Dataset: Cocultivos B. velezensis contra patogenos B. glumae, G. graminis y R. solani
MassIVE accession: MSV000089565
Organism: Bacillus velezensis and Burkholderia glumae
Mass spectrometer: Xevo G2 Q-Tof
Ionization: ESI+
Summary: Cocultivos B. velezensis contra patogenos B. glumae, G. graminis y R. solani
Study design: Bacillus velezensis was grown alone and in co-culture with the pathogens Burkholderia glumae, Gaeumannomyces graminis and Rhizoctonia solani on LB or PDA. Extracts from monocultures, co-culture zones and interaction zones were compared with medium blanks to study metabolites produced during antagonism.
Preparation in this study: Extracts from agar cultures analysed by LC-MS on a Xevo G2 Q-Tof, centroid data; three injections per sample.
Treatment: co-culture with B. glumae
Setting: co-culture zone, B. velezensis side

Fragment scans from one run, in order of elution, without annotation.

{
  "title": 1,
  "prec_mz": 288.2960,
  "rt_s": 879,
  "masses": [57.0713,70.0682,88.0789,102.0955,106.0900,107.0836,117.0683,142.0668,158.1002,174.1279,181.1013,184.1181,189.1077,197.1220,198.1356,204.1336,207.0739,246.1369,255.1460,271.3002,281.1215,288.2976],
  "heights": [76,718,999,114,700,79,68,61,84,66,61,158,140,134,198,140,96,71,193,63,63,700]
}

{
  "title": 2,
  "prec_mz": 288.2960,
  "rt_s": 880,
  "masses": [68.0558,70.0685,71.0910,77.0449,86.0632,88.0782,89.0442,102.0945,106.0656,106.0896,135.1248,182.0958,196.1176,198.1372,221.1108,231.0982,257.0860,270.2882,270.3185,276.1682,280.0344,288.2975],
  "heights": [59,259,59,107,146,562,157,107,68,999,59,107,72,120,177,163,144,370,190,74,65,719]
}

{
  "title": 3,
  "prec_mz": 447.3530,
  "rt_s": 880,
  "masses": [85.1006,95.0863,121.0307,149.0259,150.0315,174.1307,229.0916,250.1599,321.2158,322.2057,366.8714,447.3555],
  "heights": [41,31,50,999,111,37,31,27,95,42,21,330]
}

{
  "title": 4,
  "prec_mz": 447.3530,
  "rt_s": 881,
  "masses": [88.0289,93.0369,121.0312,149.0262,149.0677,150.0291,160.1076,167.9967,174.1326,194.1467,231.2312,303.1556,308.1776,311.2076,321.2068,321.2355,342.2192,358.3146,385.1314,398.1736,435.3593,447.3523],
  "heights": [47,43,196,999,24,33,22,29,66,22,49,32,29,25,48,46,37,24,24,38,27,386]
}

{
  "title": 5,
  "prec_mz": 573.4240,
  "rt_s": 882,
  "masses": [253.0329,286.0013,287.1668,288.1717,321.1008,323.1868,325.1864,345.2098,346.2127,369.0901,382.0940,385.2739,573.4212],
  "heights": [10,7,62,6,7,31,7,286,38,9,12,6,999]
}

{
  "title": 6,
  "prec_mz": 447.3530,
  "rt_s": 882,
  "masses": [73.0496,95.0871,116.0594,121.0312,131.0686,132.0847,147.0673,149.0272,150.0329,165.0413,165.1730,168.0634,177.0591,187.1257,195.0655,196.1170,204.1038,227.0217,278.1513,321.2065,326.9869,447.3525],
  "heights": [85,53,87,77,43,51,45,705,113,54,54,51,53,49,145,84,42,62,42,82,84,999]
}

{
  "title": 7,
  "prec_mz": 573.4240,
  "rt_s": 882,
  "masses": [287.1690,288.1686,303.1605,321.1018,323.1832,345.2098,346.2114,354.0661,369.0878,382.0905,573.4208],
  "heights": [54,7,11,6,14,306,42,7,7,17,999]
}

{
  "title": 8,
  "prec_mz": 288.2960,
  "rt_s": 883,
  "masses": [67.0572,68.0521,70.0654,86.0621,88.0789,89.0806,102.0878,103.1035,106.0889,122.1097,124.0938,134.1006,152.0685,158.0774,162.0401,193.1180,209.1250,218.0856,244.2751,282.0043,284.1379,288.2979],
  "heights": [68,99,231,59,994,82,122,59,999,59,68,66,59,63,82,59,94,101,113,63,68,614]
}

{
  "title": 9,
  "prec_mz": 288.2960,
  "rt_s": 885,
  "masses": [57.0748,70.0660,70.0723,86.0636,88.0785,89.0828,89.0898,93.0422,102.0965,106.0898,115.0496,132.0860,135.0000,174.1184,180.0807,190.9612,220.1191,244.2733,251.0482,270.2845,274.1519,288.2996],
  "heights": [127,324,97,55,999,85,74,51,155,485,203,55,64,49,56,83,60,65,51,51,51,224]
}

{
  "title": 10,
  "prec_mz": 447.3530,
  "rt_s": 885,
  "masses": [59.9949,91.0586,147.0766,149.0247,167.9930,174.1315,199.9910,225.0396,236.1613,237.2354,268.9973,279.2028,320.6726,321.2051,321.2388,325.1987,387.2537,406.7502,435.2875,443.1230,443.2960,447.3527],
  "heights": [33,59,26,152,28,50,33,42,44,59,63,30,65,234,31,28,44,31,69,34,28,999]
}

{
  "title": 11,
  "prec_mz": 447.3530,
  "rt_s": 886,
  "masses": [121.0654,131.9817,149.0310,149.0960,150.0744,161.0498,200.0605,207.0535,208.0846,223.0631,226.1551,251.2583,267.0096,268.0645,277.1990,283.1404,320.6861,321.2079,407.1149,421.0876,445.7610,447.3562],
  "heights": [23,26,126,22,27,74,28,38,63,23,22,31,31,28,23,36,23,80,31,81,37,999]
}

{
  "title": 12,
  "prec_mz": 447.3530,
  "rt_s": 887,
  "masses": [50.0591,73.0446,107.0939,118.0629,121.1037,129.0736,149.0505,156.0821,175.0143,200.0093,200.0595,207.0367,226.1253,246.1836,275.1704,281.1243,281.2259,321.1704,321.2108,404.1945,442.1071,447.3534],
  "heights": [50,32,29,38,35,30,114,54,30,35,55,39,117,30,42,44,39,30,151,33,32,999]
}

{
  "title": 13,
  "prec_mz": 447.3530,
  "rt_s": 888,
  "masses": [73.0481,107.0858,107.0927,116.0580,125.0581,134.0951,134.9998,145.0840,190.0872,196.1214,208.0440,227.0460,246.1801,282.2381,311.0203,322.2120,322.2490,342.0244,378.2318,385.2349,389.1220,447.3535],
  "heights": [41,100,40,47,41,41,47,46,36,73,37,64,50,46,37,40,68,48,43,100,77,999]
}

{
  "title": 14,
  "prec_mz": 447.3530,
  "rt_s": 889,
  "masses": [73.0494,104.0530,107.0864,109.1027,149.0470,150.0555,157.1065,158.0971,168.0009,198.1257,248.1677,275.8113,304.2684,321.2118,325.9920,326.9800,327.0722,331.1315,376.3346,405.7480,441.2281,447.3510],
  "heights": [135,52,95,58,52,93,52,58,51,79,51,86,51,63,101,96,101,51,51,56,135,999]
}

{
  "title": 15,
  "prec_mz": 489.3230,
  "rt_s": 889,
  "masses": [130.9964,132.0030,134.0013,135.1205,197.0435,198.0495,199.0555,200.0649,201.0530,201.0703,202.0640,215.0545,265.1072,267.1144,269.1237,447.3515,448.3560,471.3109,472.3148,473.3101,474.3088,489.3206],
  "heights": [62,250,63,74,166,194,269,736,46,79,238,61,117,131,55,623,202,999,270,477,54,404]
}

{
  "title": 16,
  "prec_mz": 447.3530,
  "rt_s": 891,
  "masses": [88.0286,91.0576,110.0278,116.0524,131.0339,146.0970,148.0788,150.0506,174.1044,177.0580,178.0598,213.0655,226.0407,242.0566,321.2071,322.2143,326.0009,342.0260,380.6825,386.1555,415.1968,447.3492],
  "heights": [87,25,48,107,30,40,28,31,28,48,32,41,27,37,146,42,26,29,33,27,31,999]
}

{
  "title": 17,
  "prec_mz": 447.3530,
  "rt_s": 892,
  "masses": [88.0239,116.0571,119.0886,132.1095,141.9842,147.0681,149.0640,164.0674,174.1407,177.0578,207.0283,209.0208,221.0827,225.0484,301.1383,318.2156,321.2022,322.2171,325.9908,326.9830,431.3464,447.3503],
  "heights": [126,170,29,27,50,37,36,27,50,29,37,34,44,35,25,24,83,56,31,30,61,999]
}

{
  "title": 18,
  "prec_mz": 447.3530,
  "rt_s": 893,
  "masses": [73.0518,88.0256,95.0877,116.0574,147.0692,148.0695,149.0488,190.1358,191.0082,202.0186,207.0417,223.0873,266.0168,267.0151,283.1430,319.2285,321.2132,326.9931,341.0215,342.0170,350.1724,447.3505],
  "heights": [70,82,95,115,108,152,71,122,64,103,249,91,98,94,130,58,125,217,68,64,64,999]
}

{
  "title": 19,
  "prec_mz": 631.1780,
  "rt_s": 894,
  "masses": [186.0523,321.1693,323.1854,485.2556,631.1819],
  "heights": [40,169,999,591,106]
}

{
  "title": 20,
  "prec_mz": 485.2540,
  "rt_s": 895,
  "masses": [130.9945,132.0040,132.9934,186.0516,187.0517,188.0499,199.0554,200.0679,202.0694,321.1685,321.2111,322.1768,323.1839,324.1884,325.1835,326.1868,447.3525,485.2574],
  "heights": [51,29,33,290,52,97,54,64,25,108,21,47,906,110,343,38,999,40]
}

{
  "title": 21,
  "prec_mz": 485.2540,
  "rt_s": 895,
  "masses": [130.9963,132.0011,185.0431,186.0507,187.0548,188.0477,199.0573,200.0663,202.0652,321.1703,323.1850,324.1879,325.1831,326.1859,447.3518,485.2507],
  "heights": [45,24,21,279,45,107,50,82,32,107,999,137,340,40,755,69]
}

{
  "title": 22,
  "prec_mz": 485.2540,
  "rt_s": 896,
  "masses": [130.9951,132.0009,186.0504,187.0553,188.0485,199.0582,200.0673,201.0588,202.0661,254.1190,321.1687,323.1843,324.1881,325.1829,326.1905,447.3524,485.2545],
  "heights": [55,28,286,33,99,57,87,25,24,24,87,999,114,330,32,650,38]
}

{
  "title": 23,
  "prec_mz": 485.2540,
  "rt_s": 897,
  "masses": [130.9955,132.0004,185.0433,186.0503,188.0488,199.0560,200.0663,202.0643,253.1103,321.1691,323.1846,324.1884,325.1835,326.1849,447.3516,485.2610],
  "heights": [51,21,32,277,108,43,88,48,21,79,999,111,331,23,661,27]
}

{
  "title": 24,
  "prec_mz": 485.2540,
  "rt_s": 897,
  "masses": [130.9943,132.0028,186.0508,188.0485,199.0602,200.0676,201.0646,202.0666,321.1705,323.1847,324.1877,325.1833,326.1829,447.3510,485.2586],
  "heights": [22,23,245,82,41,81,26,28,78,999,147,267,24,680,36]
}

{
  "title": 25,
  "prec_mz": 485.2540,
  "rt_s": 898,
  "masses": [130.9964,132.0065,186.0504,187.0519,188.0489,199.0586,200.0680,201.0588,202.0688,253.1049,321.1665,321.2140,322.1761,323.1852,324.1894,325.1840,326.1939,447.3525,485.2524],
  "heights": [67,24,320,27,82,24,108,23,27,29,101,25,21,999,136,334,28,961,20]
}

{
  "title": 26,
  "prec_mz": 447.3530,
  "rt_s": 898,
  "masses": [73.0500,81.0704,119.0854,138.1323,147.0671,149.0569,192.9981,200.0580,207.0377,208.0375,209.0083,209.0310,213.1504,225.0475,266.9942,305.9724,326.0140,326.9885,360.3263,364.0990,392.0885,431.2621],
  "heights": [749,223,163,208,999,163,262,218,712,168,274,490,168,228,203,752,247,403,183,218,188,168]
}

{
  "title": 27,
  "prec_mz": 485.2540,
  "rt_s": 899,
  "masses": [130.9925,132.0022,185.0437,186.0503,187.0577,188.0499,199.0580,200.0680,321.1660,321.2096,323.1849,324.1878,325.1848,326.1879,447.3515,485.2571],
  "heights": [61,21,24,193,27,107,27,104,38,23,712,85,212,24,999,22]
}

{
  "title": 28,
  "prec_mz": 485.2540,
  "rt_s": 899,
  "masses": [130.9969,131.9958,186.0510,188.0530,199.0573,200.0659,202.0626,267.1207,323.1857,324.1916,325.1845,447.3522,485.2471],
  "heights": [44,38,140,57,42,92,26,21,519,55,256,999,43]
}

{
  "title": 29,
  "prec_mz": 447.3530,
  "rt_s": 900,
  "masses": [73.0541,74.0506,147.0729,148.0634,149.0267,149.0482,149.0753,173.0872,200.0126,200.0966,207.0340,208.0408,209.0143,242.0630,268.0727,321.1199,325.9938,342.0212,343.0290,357.2342,420.3646,447.3535],
  "heights": [110,115,290,68,92,205,62,57,62,73,285,153,118,67,60,63,115,82,73,82,73,999]
}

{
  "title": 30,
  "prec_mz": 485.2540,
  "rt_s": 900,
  "masses": [132.0002,133.9986,186.0522,188.0467,188.0573,199.0632,200.0660,202.0627,321.1672,323.1815,324.1884,325.1821,447.3500],
  "heights": [26,44,122,24,23,21,55,30,50,382,58,108,999]
}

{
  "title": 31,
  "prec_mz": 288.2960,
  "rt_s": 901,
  "masses": [70.0681,71.0867,85.1079,88.0773,89.0800,99.1178,106.0898,107.0889,123.0529,140.0497,142.0741,205.0280,209.1012,222.9374,242.2490,244.2585,249.9972,250.9718,261.1523,265.1513,273.1458,288.2943],
  "heights": [182,132,170,999,45,47,733,47,45,51,47,110,61,43,60,58,43,78,144,43,67,384]
}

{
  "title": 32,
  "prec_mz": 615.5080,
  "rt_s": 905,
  "masses": [88.0258,91.0568,103.0239,116.0532,162.1401,196.1199,225.0652,305.1448,314.2945,330.9614,331.1443,345.1347,355.2263,361.2677,368.1048,377.2231,387.2352,409.0031,520.2748,539.3788,556.3306,615.5042],
  "heights": [85,107,80,205,85,144,88,90,129,97,97,100,88,290,119,114,93,97,114,134,88,999]
}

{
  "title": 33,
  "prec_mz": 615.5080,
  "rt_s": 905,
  "masses": [88.0220,91.0583,105.0680,116.0549,131.9998,156.0060,175.0056,196.1259,212.1498,223.9982,231.0109,260.1541,271.1519,332.1777,336.3715,348.2311,398.2059,439.3570,467.0504,551.3448,555.4177,615.5009],
  "heights": [95,68,38,67,43,39,34,80,38,44,62,56,58,38,37,44,34,35,40,42,35,999]
}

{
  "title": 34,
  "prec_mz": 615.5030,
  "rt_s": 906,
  "masses": [71.0989,86.1026,169.9924,177.9818,216.1854,226.2673,264.2821,280.0814,337.2770,345.1818,352.2097,365.6669,387.2436,451.1799,475.3738,503.4022,505.7795,541.3347,564.1198,572.3527,585.3447,615.5106],
  "heights": [50,40,53,40,75,77,45,45,61,65,125,50,98,42,40,58,41,73,38,38,41,999]
}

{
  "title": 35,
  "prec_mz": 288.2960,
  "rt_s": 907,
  "masses": [68.0514,70.0693,86.0623,86.1066,88.0789,89.0819,106.0889,121.9109,135.9815,148.0896,169.0888,180.9580,189.1486,196.1252,198.1332,205.0116,205.0291,232.1826,244.2726,250.9973,270.2830,288.2929],
  "heights": [57,385,61,59,999,73,725,87,52,57,59,61,80,52,54,125,52,68,54,57,342,151]
}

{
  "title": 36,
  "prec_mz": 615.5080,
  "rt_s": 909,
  "masses": [91.0567,105.0781,148.0648,168.9737,174.0390,199.1336,228.1614,302.1892,317.1565,323.1724,361.2757,439.3425,467.3701,469.3237,475.3344,488.3690,500.3428,529.4479,556.3687,557.4078,595.8421,615.5049],
  "heights": [136,73,102,70,153,70,175,107,75,105,70,80,73,100,80,92,92,75,105,250,95,999]
}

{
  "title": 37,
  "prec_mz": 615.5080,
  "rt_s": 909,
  "masses": [156.0926,160.1067,194.1260,200.0633,250.1645,259.1071,288.2295,289.2274,308.1083,318.7728,343.8831,347.2441,363.2278,369.2515,371.2637,381.1430,439.2269,458.3111,485.3081,523.3523,544.4263,615.5063],
  "heights": [39,98,61,187,39,59,43,47,39,51,39,44,75,39,62,70,51,44,89,39,39,999]
}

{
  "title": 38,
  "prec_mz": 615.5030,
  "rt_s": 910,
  "masses": [91.0576,95.0848,105.0703,116.0506,129.0698,172.1200,251.1647,263.1696,306.1761,316.8644,332.1392,332.2286,344.1815,411.2892,417.1599,445.3303,467.3867,550.3839,555.4274,557.7956,585.3991,615.5032],
  "heights": [150,74,62,159,72,82,68,60,80,68,161,78,80,196,120,85,72,62,101,62,70,999]
}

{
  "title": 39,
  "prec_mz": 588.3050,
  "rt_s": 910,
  "masses": [200.0677,267.0479,268.0496,321.1607,323.1840,324.1896,325.1823,326.0682,328.0504,329.0586,335.1126,336.1194,337.1125,354.0630,368.0794,383.1034,385.0997,396.1099,398.1035,451.1684,472.2445,588.3015],
  "heights": [40,106,31,45,365,58,94,72,76,45,107,39,29,31,36,55,34,88,38,28,28,999]
}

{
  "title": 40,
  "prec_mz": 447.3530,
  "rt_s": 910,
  "masses": [109.0981,121.0313,131.0888,131.9988,133.1017,137.0914,149.0249,149.0747,151.0403,165.9950,171.1086,200.0070,208.0382,212.1475,213.1769,226.2079,269.1230,277.1047,282.0619,298.1877,360.1591,421.0679],
  "heights": [98,194,100,100,132,91,999,113,83,98,103,149,76,186,93,157,132,105,83,159,115,103]
}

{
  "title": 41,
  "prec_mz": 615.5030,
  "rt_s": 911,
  "masses": [91.0564,105.0406,121.1120,167.9984,244.1001,267.1023,289.2189,291.7032,311.9744,320.2374,343.1319,355.0826,356.0745,412.2118,485.2816,506.4397,560.2736,577.4346,584.3828,598.3958,599.3738,615.5031],
  "heights": [71,92,73,203,68,64,118,71,71,111,64,71,167,188,75,71,90,165,64,90,68,999]
}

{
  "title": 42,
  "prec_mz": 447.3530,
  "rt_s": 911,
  "masses": [74.0563,93.0355,105.0411,125.0627,133.1048,147.0692,149.0274,149.0964,150.0265,171.1232,207.0346,207.0880,209.0225,218.0665,225.0414,250.9913,321.2126,324.1680,326.9952,342.0248,358.2477,447.3474],
  "heights": [66,76,93,186,81,110,999,120,189,69,176,108,88,71,152,115,108,88,100,154,149,487]
}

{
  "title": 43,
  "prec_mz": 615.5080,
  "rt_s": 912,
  "masses": [91.0582,124.0914,135.0156,145.0129,172.1183,190.0648,198.1360,200.0562,232.1831,264.0982,279.2332,314.2724,348.1985,374.2179,397.1589,442.2386,462.4294,514.7215,577.4222,587.3299,600.4391,615.5001],
  "heights": [98,52,53,58,76,56,65,81,234,82,79,369,85,94,60,74,53,105,60,74,79,999]
}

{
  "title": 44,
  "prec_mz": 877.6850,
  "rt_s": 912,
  "masses": [595.4265,877.6842],
  "heights": [8,999]
}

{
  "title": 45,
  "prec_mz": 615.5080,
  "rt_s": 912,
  "masses": [88.0244,89.0764,91.0565,105.1033,126.0948,131.9971,174.1331,229.0974,267.1098,312.2740,317.9134,339.2879,339.9725,342.1992,365.1526,375.3027,440.2135,539.3737,564.3935,590.9894,599.3866,615.5081],
  "heights": [60,69,144,79,77,104,158,60,90,90,60,65,60,65,65,165,60,60,108,104,169,999]
}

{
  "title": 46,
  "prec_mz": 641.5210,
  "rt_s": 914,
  "masses": [172.0304,224.0544,225.0616,277.0982,278.1059,428.2436,429.2506,430.2421,440.2448,441.2477,442.2435,474.2321,475.2356,476.2353,641.5223],
  "heights": [28,45,29,27,27,475,87,107,999,173,209,355,82,114,57]
}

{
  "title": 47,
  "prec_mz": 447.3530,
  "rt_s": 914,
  "masses": [73.0512,128.1154,147.0674,149.0644,149.0739,167.9998,180.0057,190.0894,202.0905,207.0316,208.0066,208.0359,222.1251,228.1116,244.1240,266.0213,277.1939,333.1799,393.7239,395.3257,403.2644,413.7703],
  "heights": [169,97,95,93,110,71,106,999,175,71,82,78,74,145,117,78,76,112,84,110,108,84]
}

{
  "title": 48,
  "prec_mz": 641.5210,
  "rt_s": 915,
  "masses": [170.0167,172.0356,224.0544,225.0635,278.1074,428.2447,429.2485,430.2422,440.2433,441.2485,442.2437,474.2326,475.2351,476.2280,641.5180],
  "heights": [42,34,56,36,25,581,106,93,999,225,210,358,65,102,78]
}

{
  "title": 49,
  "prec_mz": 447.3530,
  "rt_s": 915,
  "masses": [116.0517,147.0722,148.0655,149.0489,149.0666,159.1150,182.1031,190.0894,191.1003,200.0602,202.0927,207.0368,230.1247,244.1402,257.1409,269.1151,303.9940,335.2869,359.7466,364.0851,391.2083,419.0908],
  "heights": [49,64,80,100,64,46,68,999,56,49,67,119,56,89,53,61,84,46,77,50,61,53]
}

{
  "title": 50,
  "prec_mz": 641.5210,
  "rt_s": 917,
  "masses": [172.0348,211.0465,223.0466,224.0578,225.0687,253.1018,278.0995,428.2452,429.2526,430.2429,440.2444,441.2466,442.2437,474.2319,475.2350,476.2306,641.5208],
  "heights": [30,22,22,45,37,26,22,460,91,95,999,223,194,323,68,76,138]
}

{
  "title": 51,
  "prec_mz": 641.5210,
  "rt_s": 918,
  "masses": [172.0339,224.0546,225.0639,226.0611,278.1042,280.1060,386.2034,428.2452,429.2487,430.2453,440.2443,441.2465,442.2433,474.2309,475.2363,476.2325,641.5196],
  "heights": [32,48,45,22,32,31,22,479,59,122,999,183,209,295,78,69,55]
}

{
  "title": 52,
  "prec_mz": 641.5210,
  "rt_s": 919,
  "masses": [170.0181,172.0333,224.0561,278.0986,428.2453,429.2467,430.2407,440.2444,441.2481,442.2448,474.2315,475.2384,476.2306,641.5197],
  "heights": [39,22,46,24,443,67,98,999,179,205,290,60,74,69]
}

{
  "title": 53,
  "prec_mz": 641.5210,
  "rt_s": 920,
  "masses": [224.0551,225.0552,273.1775,278.1005,279.1085,386.2005,428.2458,429.2493,430.2408,440.2435,441.2473,442.2455,474.2328,475.2396,476.2328,641.5212],
  "heights": [47,24,27,34,24,21,432,113,68,999,176,222,423,62,77,69]
}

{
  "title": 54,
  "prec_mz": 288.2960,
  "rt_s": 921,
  "masses": [70.0674,85.1051,86.1073,88.0790,89.0828,102.0930,106.0904,172.1149,178.9681,191.0038,191.0849,194.9688,196.1184,203.0039,205.0139,213.1527,224.9119,244.2702,248.9923,250.9728,270.2801,288.2952],
  "heights": [165,93,72,927,95,122,999,58,215,58,76,155,62,122,136,60,60,120,258,165,107,258]
}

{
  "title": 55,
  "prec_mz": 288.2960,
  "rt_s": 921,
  "masses": [70.0684,71.0922,88.0790,89.0798,102.0913,106.0895,155.8764,159.0995,176.9939,178.9636,191.9709,203.0021,205.0250,207.0165,224.9504,248.9996,250.9656,250.9909,254.9355,267.0002,270.2894,288.2938],
  "heights": [199,93,999,71,187,563,54,54,56,171,76,56,142,110,90,209,63,76,83,90,120,551]
}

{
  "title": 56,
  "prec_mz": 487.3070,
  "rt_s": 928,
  "masses": [130.9924,132.0021,132.9965,133.9998,145.0087,145.9819,146.9933,171.0249,173.0286,189.0321,199.0584,200.0664,201.0689,202.0621,213.0382,214.0463,215.0430,216.0429,267.1205,281.1035,282.1073,487.3058],
  "heights": [68,188,47,88,49,57,91,87,42,45,97,334,72,155,549,848,211,339,112,49,77,999]
}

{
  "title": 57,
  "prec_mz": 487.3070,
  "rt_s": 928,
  "masses": [130.9938,132.0039,132.9943,145.0084,145.9847,171.0272,173.0277,199.0592,200.0672,201.0646,202.0640,213.0382,214.0444,215.0402,216.0429,267.1230,281.1020,282.1055,284.1071,349.1615,351.1792,487.3086],
  "heights": [70,285,54,48,77,96,72,77,362,69,198,537,748,233,292,110,69,76,62,88,48,999]
}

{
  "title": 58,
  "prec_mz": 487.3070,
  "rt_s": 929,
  "masses": [130.9964,132.0048,134.0028,145.9843,171.0269,186.0441,199.0198,199.0619,200.0688,202.0658,213.0371,214.0454,215.0398,215.0555,216.0452,267.1208,269.1261,281.1016,283.1160,349.1605,351.1741,487.3092],
  "heights": [54,105,115,94,127,120,84,64,444,102,474,731,170,64,269,167,52,65,67,86,75,999]
}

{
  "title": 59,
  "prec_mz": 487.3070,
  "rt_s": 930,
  "masses": [130.9902,132.0042,134.0032,145.9866,162.0046,171.0285,186.0514,188.0445,200.0667,202.0638,213.0396,214.0444,215.0431,216.0497,267.1185,281.1040,282.1039,283.1064,284.1344,297.1340,351.1779,487.3078],
  "heights": [122,207,138,83,70,106,106,65,541,153,263,887,328,481,109,121,65,86,68,75,107,999]
}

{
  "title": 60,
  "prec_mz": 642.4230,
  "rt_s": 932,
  "masses": [223.0478,224.0557,225.0705,277.0916,428.2418,429.2477,430.2442,440.2443,441.2469,442.2426,443.2465,474.2331,475.2376,476.2310],
  "heights": [30,67,36,21,202,58,83,999,219,385,49,310,70,130]
}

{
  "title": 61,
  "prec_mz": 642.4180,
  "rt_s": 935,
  "masses": [172.0365,224.0522,225.0665,279.1202,386.1940,428.2417,430.2398,440.2438,441.2469,442.2442,443.2515,474.2334,475.2366,476.2299],
  "heights": [29,37,42,22,20,164,107,999,207,312,51,341,77,136]
}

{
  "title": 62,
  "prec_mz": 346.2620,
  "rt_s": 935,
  "masses": [109.0148,136.0256,145.0557,148.0248,149.0330,150.0388,151.0319,162.0407,163.0348,163.0483,176.0570,210.0141,218.0974,237.1197,346.2612],
  "heights": [39,30,9,52,418,87,13,208,17,43,31,11,9,13,999]
}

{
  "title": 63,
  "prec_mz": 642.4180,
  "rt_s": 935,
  "masses": [170.0170,172.0291,224.0553,225.0649,278.1002,332.1491,428.2448,429.2441,430.2432,440.2439,441.2474,442.2412,443.2449,474.2312,475.2386,476.2312],
  "heights": [22,22,30,49,21,29,206,55,48,999,196,286,54,260,46,125]
}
